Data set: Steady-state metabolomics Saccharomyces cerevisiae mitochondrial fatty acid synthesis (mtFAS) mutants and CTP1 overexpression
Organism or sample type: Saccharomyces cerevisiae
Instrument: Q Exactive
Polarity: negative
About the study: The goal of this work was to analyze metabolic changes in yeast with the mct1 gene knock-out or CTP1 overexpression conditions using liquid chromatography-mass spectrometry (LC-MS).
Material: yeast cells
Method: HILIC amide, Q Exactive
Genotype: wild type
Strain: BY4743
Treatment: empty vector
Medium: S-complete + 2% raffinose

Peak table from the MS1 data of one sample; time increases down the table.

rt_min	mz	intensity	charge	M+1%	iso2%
1.32	130.029	1.8e6	-	-	-
1.32	166.062	1.8e6	-	-	-
1.32	110.025	1.4e6	-	-	-
1.33	133.057	1.6e6	-	-	-
1.33	163.052	1.4e6	-	-	-
1.34	202.110	1.9e6	-	-	-
1.35	147.032	9.3e6	-	-	-
1.35	120.021	7.8e6	-	-	-
1.35	141.021	5.2e6	-	-	-
1.35	124.016	3.0e6	-	-	-
1.35	91.034	2.6e6	-	-	-
1.35	174.042	2.2e6	-	-	-
1.35	133.016	1.9e6	-	-	-
1.35	135.040	1.5e6	-	-	-
1.35	156.057	1.1e7	-	-	-
1.35	149.047	8.9e6	-	-	-
1.35	177.078	7.5e6	1	10	-
1.35	82.041	6.1e6	-	-	-
1.35	108.057	5.9e6	-	-	-
1.35	106.045	5.7e6	-	-	-
1.35	82.030	5.6e6	-	-	-
1.35	108.021	4.7e6	-	-	-
1.35	199.063	4.6e6	-	-	-
1.35	146.056	4.3e6	-	-	-
1.35	132.040	3.6e6	-	-	-
1.35	229.084	3.5e6	-	-	-
1.35	132.021	3.4e6	-	-	-
1.35	118.005	3.0e6	-	-	-
1.35	99.020	3.0e6	-	-	-
1.35	123.020	2.9e6	-	-	-
1.35	111.020	2.9e6	-	-	-
1.35	129.046	2.7e6	-	-	-
1.35	167.037	2.3e6	-	-	-
1.35	171.032	2.2e6	-	-	-
1.35	138.031	2.1e6	-	-	-
1.35	186.042	2.0e6	-	-	-
1.35	106.046	1.8e6	-	-	-
1.35	134.040	1.7e6	-	-	-
1.35	145.060	1.6e6	-	-	-
1.35	175.026	1.6e6	-	-	-
1.35	211.082	1.6e6	-	-	-
1.35	242.068	1.4e6	-	-	-
1.35	191.014	1.4e6	-	-	-
1.35	120.044	1.4e6	-	-	-
1.35	173.058	1.4e6	-	-	-
1.35	216.053	1.4e6	-	-	-
1.36	173.083	1.1e7	-	-	-
1.36	96.057	7.4e6	-	-	-
1.36	121.041	5.4e6	-	-	-
1.36	227.105	5.0e6	-	-	-
1.36	162.079	4.6e6	-	-	-
1.36	251.105	4.4e6	-	-	-
1.36	134.073	4.2e6	-	-	-
1.36	135.068	4.0e6	-	-	-
1.36	160.063	3.9e6	-	-	-
1.36	263.105	2.5e6	-	-	-
1.36	257.116	2.4e6	-	-	-
1.36	94.041	2.4e6	-	-	-
1.36	215.105	2.3e6	-	-	-
1.36	176.094	2.3e6	-	-	-
1.36	123.068	2.0e6	-	-	-
1.36	254.116	2.0e6	-	-	-
1.36	232.084	1.8e6	-	-	-
1.36	303.111	1.7e6	-	-	-
1.36	175.099	1.7e6	-	-	-
1.36	93.046	1.6e6	-	-	-
1.36	238.110	1.4e6	-	-	-
1.36	209.083	1.4e6	-	-	-
1.36	168.057	1.4e6	-	-	-
1.36	229.121	1.4e6	-	-	-
1.36	151.099	1.8e6	-	-	-
1.37	134.895	9.7e6	-	-	-
1.37	259.839	9.3e6	-	-	-
1.37	196.886	4.0e6	-	-	-
1.37	179.883	3.1e6	-	-	-
1.37	144.965	2.5e6	-	-	-
1.38	121.028	3.3e6	-	-	-
1.38	106.038	2.3e6	-	-	-
1.38	120.061	1.7e6	-	-	-
1.38	103.018	1.5e6	-	-	-
1.40	82.041	7.2e6	-	-	-
1.40	82.030	6.5e6	-	-	-
1.40	108.057	5.4e6	-	-	-
1.40	240.089	2.7e6	-	-	-
1.40	154.041	2.3e6	-	-	-
1.40	151.063	2.1e6	-	-	-
1.40	151.052	1.7e6	-	-	-
1.40	185.071	1.7e6	-	-	-
1.41	134.895	5.2e6	-	-	-
1.41	82.041	5.1e6	-	-	-
1.41	196.886	3.8e6	-	-	-
1.42	82.030	5.0e6	-	-	-
1.43	422.230	1.5e6	-	-	-
1.44	351.221	4.1e6	-	-	-
1.44	401.071	3.7e6	-	-	-
1.45	421.227	6.7e6	-	-	-
1.45	337.206	5.6e6	-	-	-
1.45	471.267	2.6e6	-	-	-
1.45	295.121	6.2e6	-	-	-
1.46	323.190	3.6e6	-	-	-
1.46	395.247	3.5e6	-	-	-
1.47	479.245	9.4e6	-	-	-
1.47	491.245	4.8e6	-	-	-
1.47	331.169	4.8e6	-	-	-
1.47	441.218	4.2e6	-	-	-
1.47	381.232	4.0e6	-	-	-
1.47	426.219	3.9e6	-	-	-
1.47	343.170	3.2e6	-	-	-
1.47	439.274	2.9e6	-	-	-
1.47	569.259	6.5e6	-	-	-
1.47	294.183	3.5e6	-	-	-
1.48	96.959	3.9e6	-	-	-
1.48	320.154	3.6e6	-	-	-
1.48	269.149	4.5e6	-	-	-
1.48	308.154	2.9e6	-	-	-
1.49	237.116	1.0e7	-	-	-
1.49	72.081	1.7e6	-	-	-
1.49	353.200	7.1e6	-	-	-
1.49	296.130	5.7e6	-	-	-
1.49	81.046	4.4e6	-	-	-
1.49	439.274	3.5e6	-	-	-
1.50	251.133	8.7e6	-	-	-
1.50	397.227	5.7e6	-	-	-
1.50	265.193	5.2e6	-	-	-
1.50	79.956	4.8e6	-	-	-
1.51	327.180	7.6e6	-	-	-
1.51	265.296	5.5e6	-	-	-
1.51	553.285	4.5e6	-	-	-
1.51	313.164	6.7e6	-	-	-
1.51	282.146	3.5e6	-	-	-
1.51	464.234	3.1e6	-	-	-
1.51	450.218	2.3e6	-	-	-
1.52	343.170	3.1e6	-	-	-
1.53	130.046	2.5e6	-	-	-
1.53	425.258	2.1e6	-	-	-
1.53	423.207	1.9e6	-	-	-
1.53	93.046	1.8e6	-	-	-
1.53	441.253	4.9e6	-	-	-
1.53	309.153	3.4e6	-	-	-
1.53	265.116	3.3e6	-	-	-
1.53	429.217	2.1e6	-	-	-
1.53	109.968	1.6e6	-	-	-
1.54	265.104	4.9e6	-	-	-
1.54	401.071	3.5e6	-	-	-
1.54	258.036	3.3e6	-	-	-
1.54	323.169	2.7e6	-	-	-
1.54	485.279	2.6e6	-	-	-
1.54	653.302	8.8e6	1	41	-
1.54	252.101	5.9e6	-	-	-
1.54	471.267	1.6e6	-	-	-
1.55	199.082	1.6e6	-	-	-
1.55	469.285	1.6e6	-	-	-
1.55	283.111	1.5e6	-	-	-
1.55	295.137	1.8e6	-	-	-
1.56	82.030	4.7e6	-	-	-
1.56	103.018	1.9e6	-	-	-
1.56	171.032	1.6e6	-	-	-
1.56	385.097	1.5e6	-	-	-
1.57	265.000	2.0e6	-	-	-
1.57	291.200	3.4e6	-	-	-
1.57	341.179	2.3e6	-	-	-
1.57	321.174	1.9e6	-	-	-
1.57	283.138	1.5e6	-	-	-
1.58	126.905	8.6e6	-	-	-
1.58	277.184	3.3e6	1	25	-
1.58	161.084	9.4e6	-	-	-
1.58	162.903	5.4e6	-	-	-
1.58	223.074	5.1e6	-	-	-
1.58	134.895	3.1e6	-	-	-
1.58	164.900	2.9e6	-	-	-
1.58	149.084	2.5e6	-	-	-
1.58	250.145	2.1e6	-	-	-
1.58	190.062	1.7e6	-	-	-
1.58	148.071	1.6e6	-	-	-
1.58	180.078	1.5e6	-	-	-
1.58	238.110	1.4e6	-	-	-
1.59	82.041	5.4e6	-	-	-
1.59	81.046	3.8e6	-	-	-
1.59	218.105	2.4e6	-	-	-
1.59	95.953	2.1e6	-	-	-
1.59	518.255	1.6e6	-	-	-
1.62	170.047	5.6e6	-	-	-
1.62	82.030	5.3e6	-	-	-
1.62	121.028	3.1e6	-	-	-
1.62	145.016	2.7e6	-	-	-
1.62	176.998	1.9e6	-	-	-
1.62	108.021	4.7e6	-	-	-
1.62	201.078	5.1e6	-	-	-
1.62	190.074	4.1e6	-	-	-
1.62	226.074	3.2e6	-	-	-
1.62	124.016	2.9e6	-	-	-
1.62	238.085	2.9e6	-	-	-
1.62	129.046	2.5e6	-	-	-
1.62	215.105	2.1e6	-	-	-
1.62	133.016	2.1e6	-	-	-
1.62	147.057	2.0e6	-	-	-
1.62	269.116	1.9e6	-	-	-
1.62	253.121	1.8e6	-	-	-
1.62	101.000	1.8e6	-	-	-
1.62	290.116	1.8e6	-	-	-
1.62	263.105	1.8e6	-	-	-
1.62	189.042	1.8e6	-	-	-
1.62	280.095	1.7e6	-	-	-
1.63	200.094	9.4e6	-	-	-
1.63	237.089	8.7e6	-	-	-
1.63	189.078	7.6e6	-	-	-
1.63	212.094	6.7e6	-	-	-
1.63	252.100	6.7e6	-	-	-
1.63	214.074	6.1e6	1	11	-
1.63	531.303	5.9e6	-	-	-
1.63	188.058	4.4e6	-	-	-
1.63	224.094	4.4e6	-	-	-
1.63	266.116	4.3e6	-	-	-
1.63	251.105	4.3e6	-	-	-
1.63	228.089	4.3e6	-	-	-
1.63	201.090	4.1e6	-	-	-
1.63	255.100	3.6e6	-	-	-
1.63	278.116	3.4e6	-	-	-
1.63	241.085	3.1e6	-	-	-
1.63	230.105	3.0e6	-	-	-
1.63	214.110	2.9e6	-	-	-
1.63	212.058	2.8e6	-	-	-
1.63	249.089	2.6e6	-	-	-
1.63	226.110	2.3e6	-	-	-
1.63	240.101	2.3e6	-	-	-
1.63	279.111	2.1e6	-	-	-
1.63	202.110	1.8e6	-	-	-
1.63	317.127	1.7e6	-	-	-
1.63	256.095	1.6e6	-	-	-
1.63	173.066	1.6e6	-	-	-
1.63	268.131	1.6e6	-	-	-
1.63	217.073	1.6e6	-	-	-
1.63	224.058	1.6e6	-	-	-
1.63	214.093	1.5e6	-	-	-
1.63	232.084	1.5e6	-	-	-
1.63	265.084	1.4e6	-	-	-
1.63	129.034	2.2e6	-	-	-
1.63	97.005	2.0e6	-	-	-
1.63	152.003	1.4e6	-	-	-
1.65	82.041	7.4e6	-	-	-
1.65	136.052	1.1e7	-	-	-
1.65	146.073	1.1e7	-	-	-
1.65	107.026	1.0e7	-	-	-
1.65	183.068	1.0e7	-	-	-
1.65	210.079	9.7e6	-	-	-
1.65	156.057	9.6e6	-	-	-
1.65	150.068	9.6e6	-	-	-
1.65	173.047	8.9e6	-	-	-
1.65	196.063	8.9e6	-	-	-
1.65	96.057	8.5e6	-	-	-
1.65	149.047	8.4e6	-	-	-
1.65	123.057	8.3e6	-	-	-
1.65	155.037	8.0e6	-	-	-
1.65	187.063	7.9e6	1	15	-
1.65	169.052	7.9e6	-	-	-
1.65	82.030	7.8e6	-	-	-
1.65	162.068	7.7e6	-	-	-
1.65	160.052	7.4e6	-	-	-
1.65	177.078	7.2e6	-	-	-
1.65	95.025	6.9e6	-	-	-
1.65	202.074	6.4e6	-	-	-
1.65	110.036	6.2e6	-	-	-
1.65	115.031	5.4e6	-	-	-
1.65	158.073	5.0e6	-	-	-
1.65	119.062	4.9e6	-	-	-
1.65	106.045	4.6e6	-	-	-
1.65	172.052	3.7e6	-	-	-
1.65	135.032	3.7e6	-	-	-
1.65	164.047	3.5e6	-	-	-
1.65	204.089	3.5e6	-	-	-
1.65	185.047	3.5e6	-	-	-
1.65	104.026	3.5e6	-	-	-
1.65	79.030	3.4e6	-	-	-
1.65	199.063	3.4e6	-	-	-
1.65	195.068	3.2e6	-	-	-
1.65	146.047	3.0e6	-	-	-
1.65	111.020	2.9e6	-	-	-
1.65	222.079	2.9e6	-	-	-
1.65	117.046	2.5e6	-	-	-
1.65	119.049	2.5e6	-	-	-
1.65	97.041	2.5e6	-	-	-
1.65	94.041	2.3e6	-	-	-
1.65	138.031	2.3e6	-	-	-
1.65	166.062	2.1e6	-	-	-
1.65	151.052	1.7e6	-	-	-
1.65	179.058	1.6e6	-	-	-
1.65	140.026	1.6e6	-	-	-
1.65	197.047	1.5e6	-	-	-
1.65	249.153	1.4e6	-	-	-
1.65	139.052	1.4e6	-	-	-
1.65	114.020	1.4e6	-	-	-
1.65	259.839	1.0e7	-	-	-
1.65	134.895	7.6e6	-	-	-
1.65	265.163	6.4e6	-	-	-
1.65	363.115	4.8e6	-	-	-
1.65	174.067	4.2e6	-	-	-
1.65	314.176	3.3e6	-	-	-
1.65	170.073	2.6e6	-	-	-
1.65	176.094	2.3e6	-	-	-
1.65	196.886	2.2e6	-	-	-
1.65	136.892	2.1e6	-	-	-
1.65	187.099	2.0e6	-	-	-
1.65	135.971	2.0e6	-	-	-
1.65	110.073	1.9e6	-	-	-
1.66	244.084	1.7e6	-	-	-
1.67	180.047	1.9e6	-	-	-
1.67	203.058	2.4e6	-	-	-
1.67	84.029	1.9e6	-	-	-
1.69	82.041	6.0e6	-	-	-
1.69	106.045	2.5e6	-	-	-
1.69	215.094	1.7e6	-	-	-
1.69	365.073	9.1e6	-	-	-
1.69	135.068	4.6e6	-	-	-
1.69	363.115	3.3e6	-	-	-
1.69	213.078	2.5e6	-	-	-
1.69	94.030	1.7e6	-	-	-
1.69	175.099	1.6e6	-	-	-
1.69	265.136	4.5e6	-	-	-
1.69	241.997	2.7e6	-	-	-
1.70	915.600	2.3e6	1	69	-
1.70	207.012	1.8e6	-	-	-
1.72	678.297	1.1e7	-	-	-
1.72	431.140	7.4e6	1	25	-
1.72	249.032	6.2e6	1	21	-
1.72	379.216	4.8e6	-	-	-
1.72	269.131	2.6e6	-	-	-
1.72	305.176	2.2e6	-	-	-
1.72	151.099	1.9e6	-	-	-
1.73	697.319	2.6e6	-	-	-
1.73	77.014	2.2e6	-	-	-
1.73	134.041	1.5e6	-	-	-
1.73	136.016	1.4e6	-	-	-
1.74	696.316	1.1e7	-	-	-
1.74	185.028	7.8e6	1	14	-
1.74	679.299	3.6e6	-	-	-
1.74	697.291	2.6e6	-	-	-
1.74	671.268	1.7e6	-	-	-
1.75	82.041	7.1e6	-	-	-
1.75	447.135	6.3e6	1	24	-
1.75	239.105	5.8e6	-	-	-
1.75	227.105	5.5e6	-	-	-
1.75	216.089	4.7e6	-	-	-
1.75	148.063	4.3e6	-	-	-
1.75	138.068	4.0e6	-	-	-
1.75	197.083	3.6e6	-	-	-
1.75	181.052	3.4e6	-	-	-
1.75	229.084	3.1e6	-	-	-
1.75	254.116	2.4e6	-	-	-
1.75	131.062	2.4e6	-	-	-
1.75	250.085	2.3e6	-	-	-
1.75	242.105	2.3e6	-	-	-
1.75	241.121	2.3e6	-	-	-
1.75	123.068	2.1e6	-	-	-
1.75	292.132	1.9e6	-	-	-
1.75	226.085	1.8e6	-	-	-
1.75	254.105	1.4e6	-	-	-
1.75	185.083	7.8e6	-	-	-
1.75	134.073	4.1e6	-	-	-
1.75	160.063	3.9e6	-	-	-
1.75	165.078	2.6e6	-	-	-
1.75	215.105	2.5e6	-	-	-
1.75	197.058	2.4e6	-	-	-
1.75	227.069	2.3e6	-	-	-
1.75	151.063	2.1e6	-	-	-
1.76	89.015	1.1e7	-	-	-
1.76	119.025	9.2e6	-	-	-
1.76	120.021	7.6e6	-	-	-
1.76	147.032	7.6e6	-	-	-
1.76	182.047	7.2e6	-	-	-
1.76	142.041	7.2e6	-	-	-
1.76	161.047	7.1e6	-	-	-
1.76	159.032	7.0e6	-	-	-
1.76	143.037	6.9e6	-	-	-
1.76	82.030	6.1e6	-	-	-
1.76	121.041	5.0e6	-	-	-
1.76	158.036	4.8e6	-	-	-
1.76	81.046	4.2e6	-	-	-
1.76	117.021	4.2e6	-	-	-
1.76	135.057	3.9e6	-	-	-
1.76	205.073	3.9e6	-	-	-
1.76	141.021	3.7e6	-	-	-
1.76	131.041	3.6e6	-	-	-
1.76	130.046	3.5e6	-	-	-
1.76	191.058	3.4e6	-	-	-
1.76	123.020	3.4e6	-	-	-
1.76	118.005	3.2e6	-	-	-
1.76	144.044	3.1e6	-	-	-
1.76	144.021	3.0e6	-	-	-
1.76	137.036	2.8e6	-	-	-
1.76	132.040	2.7e6	-	-	-
1.76	158.056	2.7e6	-	-	-
1.76	135.020	2.6e6	-	-	-
1.76	145.016	2.4e6	-	-	-
1.76	97.005	2.3e6	-	-	-
1.76	162.031	2.3e6	-	-	-
1.76	92.034	1.9e6	-	-	-
1.76	120.044	1.7e6	-	-	-
1.76	164.066	1.7e6	-	-	-
1.76	120.061	1.6e6	-	-	-
1.76	145.060	1.5e6	-	-	-
